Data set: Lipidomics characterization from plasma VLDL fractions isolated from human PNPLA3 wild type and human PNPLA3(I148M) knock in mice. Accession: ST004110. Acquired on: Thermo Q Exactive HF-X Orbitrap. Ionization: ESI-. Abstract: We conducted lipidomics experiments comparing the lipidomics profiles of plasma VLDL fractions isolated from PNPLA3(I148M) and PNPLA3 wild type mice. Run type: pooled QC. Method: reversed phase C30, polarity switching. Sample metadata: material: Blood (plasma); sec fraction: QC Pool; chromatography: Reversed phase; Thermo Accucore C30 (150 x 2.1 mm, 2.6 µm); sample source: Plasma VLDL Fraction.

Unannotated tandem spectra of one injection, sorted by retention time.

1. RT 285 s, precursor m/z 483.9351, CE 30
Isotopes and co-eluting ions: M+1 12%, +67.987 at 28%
{"mzs": [61.9873, 193.2471, 240.2790, 265.3327, 307.2769, 360.0445, 449.2024, 452.8878],
 "intensities": [100, 66, 63, 62, 56, 52, 57, 54]}

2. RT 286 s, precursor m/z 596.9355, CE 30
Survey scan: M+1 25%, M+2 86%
{"mzs": [61.9880, 147.8290, 210.1730, 210.1846, 224.7930, 237.7557, 283.0374, 304.1105, 304.9575, 595.3715],
 "intensities": [6, 6, 18, 100, 6, 6, 7, 6, 7, 7]}

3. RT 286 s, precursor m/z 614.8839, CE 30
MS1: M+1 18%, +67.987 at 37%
{"mzs": [58.0857, 94.9734, 100.9327, 115.9199, 158.9746, 210.2154, 210.2282, 219.8233, 240.2247, 279.8477, 321.6983, 391.6707, 452.4642],
 "intensities": [9, 9, 11, 25, 14, 100, 53, 12, 9, 9, 9, 9, 9]}

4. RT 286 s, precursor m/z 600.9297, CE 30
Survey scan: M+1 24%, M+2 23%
{"mzs": [119.8596, 162.2099, 230.8362, 260.7216, 373.9886, 380.4383, 503.8227],
 "intensities": [100, 78, 87, 91, 88, 81, 88]}

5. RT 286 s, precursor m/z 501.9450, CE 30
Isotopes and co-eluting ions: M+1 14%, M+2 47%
{"mzs": [54.0330, 61.9873, 175.1160, 185.0432, 185.8554, 196.7688, 284.2162, 458.0273],
 "intensities": [26, 100, 29, 29, 32, 31, 37, 34]}

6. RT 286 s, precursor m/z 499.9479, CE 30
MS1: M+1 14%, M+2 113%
{"mzs": [61.9872, 85.0861, 99.9045, 107.8746, 162.1909, 164.1171, 175.0290, 194.1873, 279.1816, 382.0572, 405.6793, 407.0465],
 "intensities": [100, 21, 24, 19, 22, 20, 19, 19, 20, 25, 19, 23]}

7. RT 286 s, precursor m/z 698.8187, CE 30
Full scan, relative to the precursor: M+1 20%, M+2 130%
{"mzs": [55.0601, 65.0914, 115.9197, 158.9750, 160.0115, 192.7732, 210.8386, 210.8497, 354.7710, 366.9601, 445.3612, 513.0276, 516.4369, 536.4647],
 "intensities": [9, 8, 21, 11, 9, 8, 100, 13, 10, 7, 8, 9, 9, 9]}

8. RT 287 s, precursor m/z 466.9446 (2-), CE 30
{"mzs": [67.3369, 78.4362, 78.6810, 89.6649, 90.9629, 110.2532, 142.9901, 163.3751, 195.8983, 214.4918, 289.3012, 289.6441, 302.6004, 375.7571, 437.4323, 527.4269, 554.9584, 555.2245],
 "intensities": [20, 20, 17, 17, 19, 18, 19, 20, 23, 100, 19, 20, 41, 22, 20, 24, 20, 22]}

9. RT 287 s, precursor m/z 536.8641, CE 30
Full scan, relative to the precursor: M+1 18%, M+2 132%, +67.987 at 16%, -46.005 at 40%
{"mzs": [92.1151, 105.9919, 146.0337, 270.8457, 346.0756, 470.6661, 524.5961],
 "intensities": [91, 89, 70, 100, 80, 83, 87]}

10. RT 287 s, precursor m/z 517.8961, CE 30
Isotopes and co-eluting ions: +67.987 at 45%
{"mzs": [56.8926, 61.9872, 80.9307, 81.9918, 82.9919, 84.8719, 95.0372, 124.1385, 150.0118, 194.0971, 211.1418, 211.1548, 213.0603, 283.7812],
 "intensities": [17, 46, 13, 14, 12, 13, 16, 13, 15, 13, 100, 60, 15, 14]}

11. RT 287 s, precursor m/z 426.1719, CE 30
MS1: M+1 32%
{"mzs": [58.9188, 80.9787, 99.9247, 141.0495, 308.1350, 381.1736, 384.1641, 387.0306],
 "intensities": [55, 47, 100, 64, 56, 93, 62, 60]}

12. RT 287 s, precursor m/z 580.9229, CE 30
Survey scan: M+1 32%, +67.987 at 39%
{"mzs": [61.9868, 92.0900, 150.0271, 210.9443, 219.1542, 234.9571, 313.7091, 346.7372, 358.0139, 386.1333, 470.1446],
 "intensities": [84, 89, 87, 80, 90, 100, 91, 98, 97, 89, 94]}

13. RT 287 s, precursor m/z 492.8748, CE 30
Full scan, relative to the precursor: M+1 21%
{"mzs": [133.0911, 140.0444, 157.1923, 167.0834, 176.0343, 246.2982, 294.9254, 332.1221, 417.0508],
 "intensities": [98, 100, 82, 87, 92, 92, 94, 90, 89]}

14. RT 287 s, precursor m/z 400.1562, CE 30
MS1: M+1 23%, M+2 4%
{"mzs": [99.9248, 100.9327, 101.0447, 102.0742, 105.0875, 115.9197, 116.9277, 161.1581, 178.1785, 235.2368, 315.9769, 355.1596],
 "intensities": [100, 58, 21, 22, 19, 64, 25, 23, 21, 21, 20, 47]}

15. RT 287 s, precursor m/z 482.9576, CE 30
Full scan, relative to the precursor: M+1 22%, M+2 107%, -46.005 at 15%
{"mzs": [79.0610, 97.1157, 162.1526, 173.8011, 221.0611, 247.7675, 272.9772, 318.0947, 328.2957, 342.0298],
 "intensities": [82, 86, 92, 90, 95, 84, 88, 85, 82, 100]}

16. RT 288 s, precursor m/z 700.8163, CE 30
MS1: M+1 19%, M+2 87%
{"mzs": [55.9459, 100.9326, 115.9197, 126.1556, 145.0937, 158.9743, 200.8507, 214.7608, 214.7734, 234.0004, 237.7412],
 "intensities": [36, 64, 87, 33, 40, 100, 36, 99, 94, 34, 42]}

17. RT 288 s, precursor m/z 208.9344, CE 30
{"mzs": [61.0059, 68.9287, 76.0232, 103.1155, 112.9846, 121.0286, 139.8300],
 "intensities": [52, 54, 48, 59, 100, 59, 72]}

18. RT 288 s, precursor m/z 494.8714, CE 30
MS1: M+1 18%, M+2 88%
{"mzs": [65.8928, 98.9480, 178.8855, 210.2042, 210.2167, 240.2047, 262.7588, 322.9201, 324.1780],
 "intensities": [6, 7, 6, 100, 14, 7, 6, 7, 7]}

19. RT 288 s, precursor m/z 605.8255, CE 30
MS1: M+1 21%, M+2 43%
{"mzs": [61.9872, 98.8806, 115.0821, 137.1205, 180.0415, 210.2050, 210.2178, 215.1779, 256.7455, 412.4475],
 "intensities": [24, 9, 9, 10, 10, 45, 100, 8, 9, 10]}

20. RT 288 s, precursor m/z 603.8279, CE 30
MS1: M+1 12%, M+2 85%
{"mzs": [51.0081, 61.0097, 61.9873, 134.1512, 138.8925, 157.1183, 163.0112, 205.2473, 208.0211, 332.7475, 344.4053, 483.2794, 591.0448],
 "intensities": [23, 19, 100, 20, 23, 23, 21, 25, 19, 22, 23, 22, 20]}

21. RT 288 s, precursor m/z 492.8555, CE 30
{"mzs": [51.3152, 51.3622, 54.1569, 73.2235, 95.8898, 96.9388, 105.2022, 113.2364, 142.7121, 143.5845, 154.5575, 169.7018, 214.4829, 214.4923, 302.6069, 456.9279],
 "intensities": [22, 24, 18, 20, 20, 20, 29, 21, 24, 20, 22, 24, 28, 100, 38, 26]}

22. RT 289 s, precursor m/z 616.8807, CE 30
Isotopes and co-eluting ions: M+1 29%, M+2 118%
{"mzs": [53.9787, 115.9199, 158.9745, 206.1576, 210.1471, 210.1600, 474.7860, 603.9319],
 "intensities": [10, 13, 14, 10, 100, 58, 11, 13]}

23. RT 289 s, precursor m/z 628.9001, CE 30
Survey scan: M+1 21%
{"mzs": [115.9199, 210.2188, 261.0842, 296.8107, 305.9727],
 "intensities": [11, 100, 6, 7, 8]}

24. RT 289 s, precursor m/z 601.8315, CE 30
{"mzs": [61.9873, 88.9152, 93.9597, 108.0395, 142.9485, 331.2498, 374.8116, 477.3508, 498.4429],
 "intensities": [100, 45, 37, 47, 42, 41, 46, 46, 40]}

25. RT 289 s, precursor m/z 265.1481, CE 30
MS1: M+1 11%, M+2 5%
{"mzs": [55.9466, 96.9589, 172.0720, 210.1647, 224.2584, 265.1479],
 "intensities": [5, 14, 5, 88, 4, 100]}

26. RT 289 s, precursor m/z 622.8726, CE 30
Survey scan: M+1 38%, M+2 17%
{"mzs": [115.9195, 128.0343, 218.1346, 241.1404, 248.2219, 305.7764, 368.3367, 383.3467, 510.4672],
 "intensities": [100, 79, 74, 88, 77, 75, 80, 78, 91]}

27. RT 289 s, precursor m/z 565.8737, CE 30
{"mzs": [61.9873, 228.8917, 309.7081, 313.2140, 410.9908, 433.6682, 438.2725, 467.1660, 492.5651, 508.0320],
 "intensities": [95, 86, 100, 80, 76, 97, 81, 81, 76, 82]}

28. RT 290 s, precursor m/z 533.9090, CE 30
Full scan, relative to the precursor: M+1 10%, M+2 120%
{"mzs": [51.0334, 51.0348, 61.9872, 104.1317, 137.8547, 205.0240],
 "intensities": [16, 13, 100, 14, 12, 12]}

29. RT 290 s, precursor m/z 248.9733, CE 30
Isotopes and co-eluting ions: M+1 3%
{"mzs": [248.9050, 248.9426, 248.9732, 249.0036, 249.0499],
 "intensities": [1, 1, 100, 1, 1]}

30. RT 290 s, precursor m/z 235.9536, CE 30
{"mzs": [61.9873, 103.9190, 146.9386],
 "intensities": [100, 23, 17]}

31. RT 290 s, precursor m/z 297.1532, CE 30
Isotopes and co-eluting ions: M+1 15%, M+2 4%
{"mzs": [53.8943, 67.9627, 77.0660, 85.0983, 85.8802, 136.9316, 137.1502, 210.8888, 210.9019, 281.0150, 294.0580, 297.1530],
 "intensities": [2, 2, 2, 2, 2, 2, 2, 12, 17, 3, 2, 100]}

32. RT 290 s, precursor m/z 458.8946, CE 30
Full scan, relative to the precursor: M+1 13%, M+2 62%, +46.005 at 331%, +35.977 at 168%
{"mzs": [53.0629, 133.1725, 147.9628, 166.9222, 227.2886, 298.8283, 372.4202],
 "intensities": [79, 78, 97, 100, 85, 83, 90]}

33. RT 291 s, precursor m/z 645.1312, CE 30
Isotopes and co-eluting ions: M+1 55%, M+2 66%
{"mzs": [59.9466, 105.9931, 122.0214, 182.0728, 253.1411, 267.9660, 314.1272, 518.4172, 630.3271],
 "intensities": [83, 93, 95, 86, 100, 86, 89, 100, 95]}

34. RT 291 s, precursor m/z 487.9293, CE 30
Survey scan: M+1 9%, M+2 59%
{"mzs": [61.9873, 90.8842, 118.9135, 148.1625, 163.0719, 384.8924, 400.3262, 480.0675],
 "intensities": [100, 25, 21, 24, 24, 25, 26, 23]}

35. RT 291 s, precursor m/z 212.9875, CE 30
{"mzs": [52.0729, 53.9051, 55.9864, 61.9873, 68.9948, 69.0515, 88.8886, 112.9846, 118.9230, 128.0092, 168.9888, 176.9492, 180.9064],
 "intensities": [3, 3, 4, 5, 4, 4, 4, 18, 7, 100, 35, 3, 5]}

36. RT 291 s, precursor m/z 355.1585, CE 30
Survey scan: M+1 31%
{"mzs": [60.0363, 63.9829, 97.9669, 99.9246, 115.9197, 116.9275, 142.1315, 288.2678, 311.1678, 355.1578],
 "intensities": [11, 10, 10, 25, 21, 83, 12, 11, 14, 100]}

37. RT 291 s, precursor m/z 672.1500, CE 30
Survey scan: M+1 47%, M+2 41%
{"mzs": [53.0363, 61.9872, 76.0627, 86.9771, 181.9507, 208.1791, 225.8315, 419.6686, 495.1046, 529.0308, 636.9621],
 "intensities": [11, 100, 11, 12, 12, 14, 14, 15, 13, 12, 14]}

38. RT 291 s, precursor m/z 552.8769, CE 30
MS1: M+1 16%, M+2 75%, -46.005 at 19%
{"mzs": [74.9697, 291.0732, 382.4340, 398.0506, 419.3681, 511.7810],
 "intensities": [69, 96, 95, 80, 86, 100]}

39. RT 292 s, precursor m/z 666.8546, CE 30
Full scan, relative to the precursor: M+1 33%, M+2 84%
{"mzs": [68.0481, 81.9465, 86.8905, 100.9325, 115.9197, 158.9746, 162.1811, 174.0492, 355.9824, 387.7831, 415.0988, 532.7681, 532.8138],
 "intensities": [15, 15, 14, 58, 100, 64, 12, 15, 14, 14, 14, 15, 15]}

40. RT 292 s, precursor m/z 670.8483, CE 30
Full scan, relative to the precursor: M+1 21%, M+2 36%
{"mzs": [51.0563, 52.9341, 59.0457, 76.9414, 100.9326, 115.9195, 145.9046, 158.9745, 210.2308, 210.2436, 362.1628, 391.4139, 522.0509, 616.7272],
 "intensities": [11, 11, 11, 12, 23, 23, 12, 16, 89, 100, 14, 15, 14, 14]}

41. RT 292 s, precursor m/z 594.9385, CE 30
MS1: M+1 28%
{"mzs": [52.7920, 53.3040, 71.7777, 73.5591, 77.3201, 82.7262, 205.7389, 214.4946, 220.4124, 302.6017, 326.5828, 398.9344, 447.0002],
 "intensities": [26, 23, 21, 23, 25, 25, 23, 100, 26, 40, 29, 23, 29]}

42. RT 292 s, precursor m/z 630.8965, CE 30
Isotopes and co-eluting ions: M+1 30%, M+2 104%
{"mzs": [51.0796, 63.9746, 85.0877, 100.9327, 115.9198, 158.9747, 174.9866, 210.0977, 210.1192, 210.1399, 210.1588, 210.9038, 210.9149, 210.9269, 280.2726, 443.2777, 465.1272, 485.7001],
 "intensities": [11, 11, 11, 37, 37, 22, 14, 14, 25, 54, 13, 34, 100, 37, 14, 15, 14, 13]}

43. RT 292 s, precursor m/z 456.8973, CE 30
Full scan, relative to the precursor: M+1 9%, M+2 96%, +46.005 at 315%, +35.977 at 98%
{"mzs": [105.0412, 213.8173, 279.3171, 318.1845, 347.9096, 435.8503],
 "intensities": [16, 100, 19, 21, 21, 19]}

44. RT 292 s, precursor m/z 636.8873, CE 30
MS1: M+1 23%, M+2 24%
{"mzs": [64.9062, 115.9195, 162.8450, 245.1275, 264.2367],
 "intensities": [64, 100, 70, 78, 84]}

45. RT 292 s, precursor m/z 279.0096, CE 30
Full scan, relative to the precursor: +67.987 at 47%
{"mzs": [56.0719, 72.9834, 101.0747, 128.0092, 182.8242],
 "intensities": [7, 7, 7, 100, 6]}

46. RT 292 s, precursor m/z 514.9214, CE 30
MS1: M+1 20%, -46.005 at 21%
{"mzs": [83.1141, 123.8862, 153.9149, 213.2474, 228.1779, 242.1152, 280.1141],
 "intensities": [90, 94, 100, 99, 93, 93, 90]}

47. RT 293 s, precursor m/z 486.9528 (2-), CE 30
{"mzs": [73.4020, 73.6079, 82.9427, 89.8516, 100.6495, 112.7712, 147.5469, 162.1691, 171.7953, 214.4938, 254.4362, 302.5949, 380.0877],
 "intensities": [21, 23, 19, 19, 20, 21, 19, 23, 20, 100, 21, 24, 21]}

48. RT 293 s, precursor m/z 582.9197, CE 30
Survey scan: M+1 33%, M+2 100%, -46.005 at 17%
{"mzs": [54.8955, 62.9360, 85.0335, 154.2003, 210.2601, 216.0022, 247.1929, 328.8036, 329.8355, 515.7220],
 "intensities": [8, 7, 7, 7, 100, 7, 8, 8, 9, 9]}

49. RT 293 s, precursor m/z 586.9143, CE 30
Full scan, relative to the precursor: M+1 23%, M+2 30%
{"mzs": [126.9906, 158.9755, 162.0481, 162.1878, 214.1638, 244.1712, 268.1229, 297.0768, 394.2338, 578.0857],
 "intensities": [21, 26, 19, 20, 100, 22, 22, 20, 20, 22]}

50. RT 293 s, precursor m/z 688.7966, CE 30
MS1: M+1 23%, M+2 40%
{"mzs": [53.0620, 64.0790, 115.9197, 194.1885, 348.0063, 367.8411, 390.0803, 419.2943, 428.4419, 527.4528, 537.2457, 670.8634],
 "intensities": [84, 79, 86, 83, 72, 90, 86, 82, 90, 93, 81, 100]}

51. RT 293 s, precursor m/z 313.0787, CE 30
{"mzs": [74.9896, 91.0210, 93.0003, 157.8857, 297.0474],
 "intensities": [6, 100, 3, 3, 4]}

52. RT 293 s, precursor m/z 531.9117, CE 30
{"mzs": [61.9873, 144.8546, 160.9985, 175.0876, 179.1389, 244.1055, 274.9439, 473.8942],
 "intensities": [100, 28, 34, 29, 30, 32, 36, 31]}

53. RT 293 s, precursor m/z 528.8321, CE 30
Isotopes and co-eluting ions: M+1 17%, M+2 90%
{"mzs": [79.8998, 108.1489, 268.0143, 270.1690, 315.8853, 357.7739, 517.2892],
 "intensities": [81, 95, 92, 86, 96, 92, 100]}

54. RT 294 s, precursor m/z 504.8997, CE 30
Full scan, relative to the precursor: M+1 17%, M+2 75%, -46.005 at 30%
{"mzs": [68.0490, 142.8999, 162.1688, 171.1086, 254.9182],
 "intensities": [87, 86, 85, 79, 100]}

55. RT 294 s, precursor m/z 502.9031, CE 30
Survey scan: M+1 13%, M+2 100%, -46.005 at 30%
{"mzs": [55.9301, 76.9503, 95.8615, 108.9626, 151.0008, 170.1476, 302.0484, 347.2552],
 "intensities": [97, 100, 90, 89, 90, 95, 86, 96]}

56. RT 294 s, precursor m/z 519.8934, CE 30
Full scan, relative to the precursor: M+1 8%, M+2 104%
{"mzs": [60.9423, 61.9873, 116.0457, 210.8134, 272.1245, 292.2860, 323.6887, 337.1390, 400.0977],
 "intensities": [9, 47, 8, 100, 8, 10, 8, 12, 9]}

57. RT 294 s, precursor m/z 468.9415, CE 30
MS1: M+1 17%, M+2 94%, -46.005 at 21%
{"mzs": [50.9123, 61.0502, 74.0207, 156.8665, 256.2162, 274.3416, 420.9084, 441.1739],
 "intensities": [83, 79, 87, 88, 94, 96, 98, 100]}

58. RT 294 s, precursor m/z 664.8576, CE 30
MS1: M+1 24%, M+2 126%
{"mzs": [73.0790, 100.9325, 115.9196, 147.1349, 158.9745, 178.8340, 311.6626, 494.0004, 583.8392, 618.4753, 623.8033],
 "intensities": [23, 60, 100, 22, 57, 22, 26, 23, 24, 27, 25]}

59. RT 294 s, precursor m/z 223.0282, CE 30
{"mzs": [69.1014, 172.1715, 195.2005, 223.0281],
 "intensities": [2, 3, 3, 100]}

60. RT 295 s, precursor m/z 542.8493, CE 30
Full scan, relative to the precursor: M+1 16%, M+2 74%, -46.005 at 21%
{"mzs": [51.0255, 125.1193, 161.0046, 188.9275, 202.1429, 309.1751, 405.7802, 407.0302],
 "intensities": [82, 76, 90, 81, 89, 79, 81, 100]}
